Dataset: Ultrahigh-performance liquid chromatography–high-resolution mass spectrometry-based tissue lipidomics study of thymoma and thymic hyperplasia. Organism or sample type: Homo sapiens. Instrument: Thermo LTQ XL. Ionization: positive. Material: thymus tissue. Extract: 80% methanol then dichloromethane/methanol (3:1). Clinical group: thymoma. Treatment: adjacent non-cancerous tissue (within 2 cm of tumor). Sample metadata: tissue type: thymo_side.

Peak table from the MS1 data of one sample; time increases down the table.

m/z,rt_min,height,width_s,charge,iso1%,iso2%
105.759,16.85,1.3e4,6,-,-,-
891.737,16.85,1.3e4,7,1,54,-
955.768,16.85,1.1e4,6,1,63,-
1160.056,16.85,5.2e3,5,-,-,-
522.595,16.85,4.7e3,8,-,-,-
166.086,16.85,4.5e3,8,-,-,-
102.869,16.86,5.2e4,11,-,-,-
912.798,16.86,5.1e4,8,1,62,-
110.059,16.86,9.0e3,8,-,-,-
113.107,16.86,6.2e3,13,-,-,-
122.096,16.86,5.7e3,7,-,-,-
881.699,16.86,5.6e3,7,1,74,-
1133.037,16.86,4.3e3,6,-,-,-
236.112,16.86,3.9e3,8,-,-,-
971.742,16.86,3.9e3,5,-,-,-
123.091,16.86,3.7e3,7,-,-,-
116.070,16.88,3.5e4,13,-,-,-
436.340,16.88,2.9e4,13,1,24,-
929.752,16.88,2.3e4,8,1,70,25
940.829,16.88,1.5e4,13,1,74,-
105.871,16.88,1.4e4,5,-,-,-
898.833,16.88,1.0e4,4,-,-,-
136.061,16.88,1.0e4,9,-,-,-
814.697,16.88,9.9e3,8,-,-,-
114.065,16.88,9.0e3,13,-,-,-
916.836,16.88,8.8e3,8,-,-,-
927.794,16.88,8.6e3,7,-,-,-
708.508,16.88,7.6e3,9,-,-,-
811.740,16.88,6.6e3,10,-,-,-
855.681,16.88,4.8e3,7,-,-,-
115.122,16.88,4.2e3,9,-,-,-
112.075,16.88,4.2e3,10,-,-,-
174.127,16.88,3.7e3,7,-,-,-
829.667,16.88,3.6e3,7,-,-,-
324.216,16.90,4.1e4,9,1,15,-
945.726,16.90,1.0e4,9,-,-,-
158.964,16.90,9.6e3,10,-,-,-
1159.052,16.90,6.7e3,6,-,-,-
852.800,16.90,6.0e3,7,1,59,-
172.096,16.90,5.3e3,6,-,-,-
